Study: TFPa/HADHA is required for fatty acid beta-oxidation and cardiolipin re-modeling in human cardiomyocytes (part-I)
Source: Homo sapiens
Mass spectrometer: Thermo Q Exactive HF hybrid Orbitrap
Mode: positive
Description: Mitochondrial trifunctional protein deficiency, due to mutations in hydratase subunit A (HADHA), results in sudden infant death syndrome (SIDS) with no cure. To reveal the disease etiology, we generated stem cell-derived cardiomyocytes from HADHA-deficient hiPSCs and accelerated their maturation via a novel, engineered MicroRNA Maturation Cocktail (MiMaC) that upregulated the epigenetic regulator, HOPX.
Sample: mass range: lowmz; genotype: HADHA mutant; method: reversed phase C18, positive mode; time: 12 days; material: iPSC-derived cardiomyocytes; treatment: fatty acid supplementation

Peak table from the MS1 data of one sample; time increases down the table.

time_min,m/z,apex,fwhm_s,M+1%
4.56,479.3925,4.3e5,10,-
4.56,909.5463,4.0e5,3,49
4.56,573.5353,3.7e5,3,44
4.56,690.5434,3.3e5,4,45
4.56,437.3454,2.9e5,7,-
4.56,740.5185,2.9e5,7,-
4.56,887.5635,2.7e5,3,39
4.56,265.1434,2.3e5,4,-
4.57,804.5512,1.6e6,3,51
4.57,469.3649,4.8e5,3,33
4.57,790.5310,3.1e5,3,58
4.57,493.4081,1.9e5,8,-
4.57,728.6034,1.8e5,3,-
4.57,195.6387,2.1e5,4,-
4.57,788.5249,1.8e5,7,-
4.58,752.5196,2.7e6,2,39
4.58,797.5288,7.8e5,2,59
4.58,135.0837,4.5e5,12,-
4.58,714.5424,4.0e5,4,46
4.59,740.5598,4.1e5,3,-
4.59,792.5747,1.7e6,3,56
4.59,764.5579,1.2e6,4,-
4.59,775.5460,9.7e5,3,61
4.59,726.0597,7.7e5,2,-
4.59,182.6310,7.1e5,4,-
4.59,741.5285,5.2e5,1,-
4.59,882.5992,3.2e5,2,-
4.59,182.8821,2.9e5,3,-
4.60,1076.8422,6.4e5,2,154
4.61,160.0226,4.6e5,3,-
4.62,182.6360,4.7e5,5,-
4.62,233.1117,4.4e5,3,-
4.62,834.5889,1.3e6,5,-
4.62,794.5729,9.0e5,5,-
4.62,681.3312,7.1e5,4,-
4.62,703.9150,6.9e5,4,-
4.62,176.3965,6.8e5,4,-
4.62,304.2072,6.5e5,4,-
4.62,343.7867,2.6e5,3,-
4.63,176.3917,1.0e6,4,-
